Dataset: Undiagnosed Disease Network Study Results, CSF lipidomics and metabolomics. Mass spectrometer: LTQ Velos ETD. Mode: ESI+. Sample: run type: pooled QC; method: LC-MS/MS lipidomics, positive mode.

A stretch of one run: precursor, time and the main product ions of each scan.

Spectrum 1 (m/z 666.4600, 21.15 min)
BEGIN PEAKS
552.239; 2
553.344; 6
554.328; 11
608.541; 3
609.538; 38
610.427; 100
END PEAKS

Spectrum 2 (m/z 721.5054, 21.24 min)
BEGIN PEAKS
184.113; 100
185.094; 8
479.409; 3
579.232; 4
647.423; 3
663.404; 3
679.331; 3
685.263; 5
703.677; 8
711.042; 11
END PEAKS

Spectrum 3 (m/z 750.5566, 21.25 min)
BEGIN PEAKS
184.049; 9
609.518; 6
625.485; 8
663.739; 8
691.505; 37
692.749; 10
707.730; 5
722.013; 5
732.502; 14
750.551; 100
END PEAKS

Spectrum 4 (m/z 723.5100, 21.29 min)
BEGIN PEAKS
125.000; 3
146.981; 1
184.073; 100
185.077; 32
186.077; 18
END PEAKS

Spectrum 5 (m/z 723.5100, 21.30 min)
BEGIN PEAKS
183.999; 100
185.029; 35
185.992; 18
599.348; 8
633.559; 2
663.546; 8
664.407; 15
665.485; 2
705.374; 24
706.399; 22
END PEAKS

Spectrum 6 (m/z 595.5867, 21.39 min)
BEGIN PEAKS
296.307; 1
310.320; 1
535.299; 3
537.552; 100
538.211; 3
559.115; 2
560.363; 1
577.577; 4
578.602; 1
586.603; 2
END PEAKS

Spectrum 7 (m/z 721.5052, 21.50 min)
BEGIN PEAKS
184.038; 100
185.120; 8
463.395; 4
639.687; 3
661.369; 7
662.193; 4
663.244; 4
685.473; 7
703.607; 14
704.553; 10
END PEAKS

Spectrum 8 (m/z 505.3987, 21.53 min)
BEGIN PEAKS
281.207; 11
282.888; 15
446.383; 12
447.088; 21
487.390; 42
488.346; 50
491.473; 10
496.836; 57
497.463; 36
505.403; 100
END PEAKS

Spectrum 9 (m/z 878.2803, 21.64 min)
BEGIN PEAKS
237.037; 17
311.080; 3
355.015; 1
371.017; 1
533.055; 2
607.087; 5
818.600; 1
819.573; 2
828.357; 11
829.189; 100
END PEAKS

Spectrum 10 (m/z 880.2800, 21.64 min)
BEGIN PEAKS
163.060; 5
207.069; 2
223.064; 3
237.079; 100
238.080; 26
239.076; 22
281.052; 1
311.098; 6
312.098; 2
313.095; 2
END PEAKS

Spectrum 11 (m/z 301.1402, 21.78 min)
BEGIN PEAKS
167.111; 25
171.057; 21
191.063; 20
212.195; 57
218.252; 18
241.079; 49
245.085; 92
259.177; 49
283.165; 100
284.227; 28
END PEAKS

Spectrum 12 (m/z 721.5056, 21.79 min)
BEGIN PEAKS
113.002; 11
184.073; 100
189.229; 11
328.276; 10
END PEAKS

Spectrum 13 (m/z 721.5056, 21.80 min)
BEGIN PEAKS
184.127; 65
483.774; 21
636.499; 59
653.420; 19
661.577; 98
663.503; 30
665.402; 25
685.573; 47
703.514; 100
704.472; 77
END PEAKS

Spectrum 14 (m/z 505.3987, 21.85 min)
BEGIN PEAKS
105.017; 30
169.985; 35
184.068; 38
304.678; 31
307.899; 31
326.815; 31
376.174; 34
426.012; 42
447.285; 100
465.052; 34
END PEAKS

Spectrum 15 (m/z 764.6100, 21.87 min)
BEGIN PEAKS
184.089; 100
185.038; 26
186.051; 9
525.541; 1
746.564; 2
END PEAKS

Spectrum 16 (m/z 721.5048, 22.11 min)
BEGIN PEAKS
269.333; 25
465.303; 22
580.459; 45
661.557; 27
663.566; 18
674.826; 100
675.798; 41
685.529; 38
703.236; 57
704.314; 21
END PEAKS

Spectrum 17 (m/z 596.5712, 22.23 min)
BEGIN PEAKS
355.438; 23
467.377; 58
523.296; 35
536.261; 33
537.393; 23
538.478; 71
577.695; 38
578.469; 48
579.429; 100
587.191; 22
END PEAKS

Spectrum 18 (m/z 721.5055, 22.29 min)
BEGIN PEAKS
465.369; 52
560.566; 64
636.277; 75
661.560; 62
662.909; 36
663.551; 43
685.650; 51
702.509; 27
703.541; 100
704.560; 77
END PEAKS

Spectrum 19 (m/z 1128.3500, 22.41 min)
BEGIN PEAKS
355.236; 28
429.110; 26
927.790; 19
1010.827; 33
1043.732; 40
1070.822; 33
1093.051; 41
1109.685; 20
1110.829; 100
1111.904; 31
END PEAKS

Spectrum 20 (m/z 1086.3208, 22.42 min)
BEGIN PEAKS
739.738; 80
969.589; 11
971.697; 26
1002.407; 47
1022.578; 9
1024.519; 15
1026.747; 19
1027.542; 16
1029.537; 100
1051.717; 10
END PEAKS

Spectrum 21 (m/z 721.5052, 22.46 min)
BEGIN PEAKS
465.372; 4
636.364; 8
660.455; 4
661.602; 6
663.374; 7
665.407; 2
685.536; 7
703.508; 10
704.568; 10
721.501; 100
END PEAKS

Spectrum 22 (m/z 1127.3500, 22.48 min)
BEGIN PEAKS
779.809; 23
853.737; 32
1009.398; 34
1042.398; 77
1067.617; 30
1068.829; 41
1069.534; 100
1091.569; 45
1108.713; 84
1109.863; 45
END PEAKS

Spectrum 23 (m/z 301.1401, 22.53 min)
BEGIN PEAKS
173.224; 31
189.118; 27
195.250; 24
209.197; 22
241.175; 63
243.171; 26
245.029; 63
258.982; 21
265.149; 25
283.253; 100
END PEAKS

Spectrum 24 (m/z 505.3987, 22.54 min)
BEGIN PEAKS
253.064; 20
420.681; 25
445.155; 25
447.220; 43
459.444; 21
463.357; 17
469.305; 27
487.548; 79
488.349; 100
496.789; 99
END PEAKS

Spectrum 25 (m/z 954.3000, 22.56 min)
BEGIN PEAKS
163.061; 4
207.069; 4
223.064; 4
237.079; 100
238.080; 24
239.076; 18
281.051; 2
311.098; 5
312.098; 2
313.096; 2
END PEAKS

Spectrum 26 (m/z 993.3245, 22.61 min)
BEGIN PEAKS
742.472; 59
821.725; 36
879.568; 53
904.313; 51
906.577; 100
935.805; 85
936.812; 55
937.790; 50
976.660; 77
977.649; 66
END PEAKS

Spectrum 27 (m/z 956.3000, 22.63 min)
BEGIN PEAKS
163.060; 4
207.068; 4
223.064; 3
237.079; 100
238.080; 39
239.076; 49
240.077; 9
311.097; 5
312.097; 3
313.096; 4
END PEAKS

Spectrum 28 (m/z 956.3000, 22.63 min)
BEGIN PEAKS
237.008; 7
238.108; 4
239.056; 3
685.226; 2
703.448; 7
899.558; 2
900.514; 6
905.321; 3
906.419; 17
907.225; 100
END PEAKS

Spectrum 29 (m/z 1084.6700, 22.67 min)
BEGIN PEAKS
832.821; 3
999.592; 5
1011.078; 3
1011.686; 17
1024.682; 2
1026.728; 3
1048.567; 2
1066.435; 2
1067.577; 100
1068.256; 4
END PEAKS

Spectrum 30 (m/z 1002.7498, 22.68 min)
BEGIN PEAKS
254.248; 100
262.253; 7
263.257; 6
282.279; 5
651.526; 4
911.649; 4
945.571; 4
946.578; 7
983.708; 25
984.704; 15
END PEAKS

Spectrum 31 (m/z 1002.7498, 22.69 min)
BEGIN PEAKS
254.207; 100
282.283; 6
651.460; 23
748.499; 4
749.508; 10
917.367; 3
946.608; 3
983.715; 6
984.793; 5
985.766; 4
END PEAKS

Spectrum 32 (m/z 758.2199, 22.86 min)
BEGIN PEAKS
147.066; 22
149.045; 46
221.084; 48
225.043; 20
281.051; 100
299.062; 43
341.018; 68
355.070; 40
359.028; 35
415.037; 48
END PEAKS

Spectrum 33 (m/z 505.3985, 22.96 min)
BEGIN PEAKS
283.181; 6
385.306; 11
407.292; 100
408.364; 15
445.817; 7
446.857; 5
487.358; 29
488.388; 40
497.013; 25
505.406; 85
END PEAKS

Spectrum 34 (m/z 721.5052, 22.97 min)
BEGIN PEAKS
111.124; 45
138.059; 58
156.910; 47
329.296; 58
367.229; 61
470.189; 58
478.441; 47
481.773; 45
667.483; 100
END PEAKS

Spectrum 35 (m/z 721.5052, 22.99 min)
BEGIN PEAKS
595.335; 32
636.339; 66
661.460; 46
663.425; 46
685.515; 100
686.625; 33
703.019; 53
703.653; 92
704.434; 60
712.870; 25
END PEAKS

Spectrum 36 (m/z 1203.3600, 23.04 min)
BEGIN PEAKS
875.600; 27
1031.949; 28
1085.165; 29
1117.983; 39
1118.966; 47
1143.474; 91
1144.994; 70
1145.946; 33
1184.882; 100
1185.750; 52
END PEAKS

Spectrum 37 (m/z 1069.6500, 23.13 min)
BEGIN PEAKS
788.334; 8
789.337; 10
843.394; 5
844.396; 34
845.399; 58
900.459; 34
901.462; 83
956.522; 26
957.525; 100
1013.585; 22
END PEAKS

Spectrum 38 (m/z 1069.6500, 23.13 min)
BEGIN PEAKS
956.651; 5
957.516; 15
1012.865; 24
1013.568; 100
1014.445; 2
END PEAKS

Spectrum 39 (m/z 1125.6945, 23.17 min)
BEGIN PEAKS
797.556; 7
1011.533; 9
1040.956; 6
1064.636; 6
1065.585; 12
1067.620; 100
1077.201; 6
1089.999; 7
1106.767; 7
1107.722; 9
END PEAKS

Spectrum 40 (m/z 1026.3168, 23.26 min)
BEGIN PEAKS
237.079; 12
238.067; 3
311.131; 2
681.269; 2
682.204; 2
755.165; 3
756.261; 4
976.787; 11
977.544; 53
978.323; 100
END PEAKS

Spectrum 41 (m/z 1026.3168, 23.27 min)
BEGIN PEAKS
237.060; 10
311.079; 2
355.065; 1
607.134; 2
681.154; 3
755.153; 6
963.088; 1
976.292; 13
977.230; 100
END PEAKS

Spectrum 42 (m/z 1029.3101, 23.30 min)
BEGIN PEAKS
163.060; 4
207.068; 4
223.063; 6
237.079; 100
238.080; 37
239.076; 22
240.076; 4
281.051; 2
311.097; 4
312.098; 2
END PEAKS

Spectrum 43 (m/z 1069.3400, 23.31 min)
BEGIN PEAKS
503.249; 6
760.382; 9
787.641; 9
788.529; 10
957.431; 13
1010.839; 6
1011.717; 9
1012.773; 17
1013.641; 100
1050.820; 10
END PEAKS

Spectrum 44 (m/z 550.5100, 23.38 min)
BEGIN PEAKS
418.405; 1
420.336; 2
421.382; 4
475.571; 7
476.499; 42
477.359; 100
531.614; 1
532.676; 13
533.402; 25
534.168; 2
END PEAKS

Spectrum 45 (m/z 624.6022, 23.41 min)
BEGIN PEAKS
368.297; 100
384.419; 93
564.542; 74
568.091; 68
584.444; 57
588.417; 62
596.322; 91
606.568; 80
607.601; 71
615.966; 64
END PEAKS

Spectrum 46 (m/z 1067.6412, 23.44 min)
BEGIN PEAKS
843.394; 3
899.456; 21
955.518; 100
1011.580; 12
1067.634; 1
END PEAKS

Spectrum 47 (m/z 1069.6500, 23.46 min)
BEGIN PEAKS
844.395; 2
845.398; 3
900.459; 8
901.462; 21
955.526; 1
956.522; 26
957.525; 100
1012.585; 1
1013.587; 12
1069.645; 1
END PEAKS

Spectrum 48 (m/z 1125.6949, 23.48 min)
BEGIN PEAKS
637.615; 11
772.526; 29
1040.831; 16
1065.426; 29
1067.602; 100
1089.656; 12
1097.168; 11
1106.808; 13
1107.962; 34
1108.853; 18
END PEAKS

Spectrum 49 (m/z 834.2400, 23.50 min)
BEGIN PEAKS
149.045; 48
221.084; 76
225.043; 25
281.051; 73
283.048; 25
299.062; 33
341.018; 29
355.070; 100
356.071; 55
357.067; 71
END PEAKS

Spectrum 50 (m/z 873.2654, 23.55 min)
BEGIN PEAKS
710.512; 100
796.529; 76
812.634; 65
813.677; 52
814.545; 72
826.572; 41
838.441; 45
854.567; 85
855.610; 69
856.676; 72
END PEAKS

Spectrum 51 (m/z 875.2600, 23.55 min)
BEGIN PEAKS
712.656; 30
713.568; 56
799.826; 34
815.702; 100
816.857; 83
817.754; 26
840.467; 43
856.718; 45
857.736; 69
858.656; 34
END PEAKS

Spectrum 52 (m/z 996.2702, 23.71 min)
BEGIN PEAKS
237.009; 100
311.090; 16
355.017; 14
370.997; 12
385.019; 7
429.101; 11
445.153; 10
459.065; 9
503.042; 9
607.232; 9
END PEAKS

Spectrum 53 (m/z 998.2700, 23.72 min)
BEGIN PEAKS
149.045; 2
184.073; 4
207.069; 4
223.063; 5
237.079; 100
238.080; 24
239.076; 16
281.051; 4
311.098; 4
341.017; 3
END PEAKS

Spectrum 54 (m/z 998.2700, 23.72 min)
BEGIN PEAKS
237.032; 100
238.009; 23
239.019; 17
311.104; 10
313.069; 6
355.067; 8
429.013; 7
431.112; 7
445.022; 7
609.168; 6
END PEAKS

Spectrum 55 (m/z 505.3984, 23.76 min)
BEGIN PEAKS
253.151; 49
407.328; 29
445.421; 46
447.334; 29
448.163; 19
468.989; 17
487.341; 92
488.314; 100
496.831; 46
497.446; 57
END PEAKS

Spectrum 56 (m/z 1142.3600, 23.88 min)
BEGIN PEAKS
794.547; 39
797.740; 66
798.534; 100
972.597; 46
1016.623; 36
1057.606; 54
1084.918; 61
1106.936; 46
1124.792; 70
1133.433; 35
END PEAKS

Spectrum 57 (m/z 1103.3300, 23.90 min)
BEGIN PEAKS
236.972; 3
238.110; 2
311.115; 1
758.238; 1
831.336; 2
832.288; 3
1040.226; 1
1052.043; 1
1053.642; 34
1054.279; 100
END PEAKS

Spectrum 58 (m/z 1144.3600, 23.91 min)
BEGIN PEAKS
422.438; 25
701.639; 29
851.132; 22
974.721; 30
1083.576; 58
1086.870; 100
1091.599; 53
1107.630; 22
1126.217; 22
1126.929; 38
END PEAKS

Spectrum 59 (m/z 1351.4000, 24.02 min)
BEGIN PEAKS
1072.785; 25
1235.812; 48
1266.299; 37
1291.074; 43
1292.397; 100
1293.216; 48
1293.873; 87
1314.659; 43
1332.935; 57
1334.019; 54
END PEAKS

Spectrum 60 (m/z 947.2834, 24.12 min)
BEGIN PEAKS
808.673; 16
887.698; 18
888.620; 26
889.729; 62
897.762; 37
910.461; 23
911.645; 100
928.742; 27
929.599; 45
930.663; 21
END PEAKS
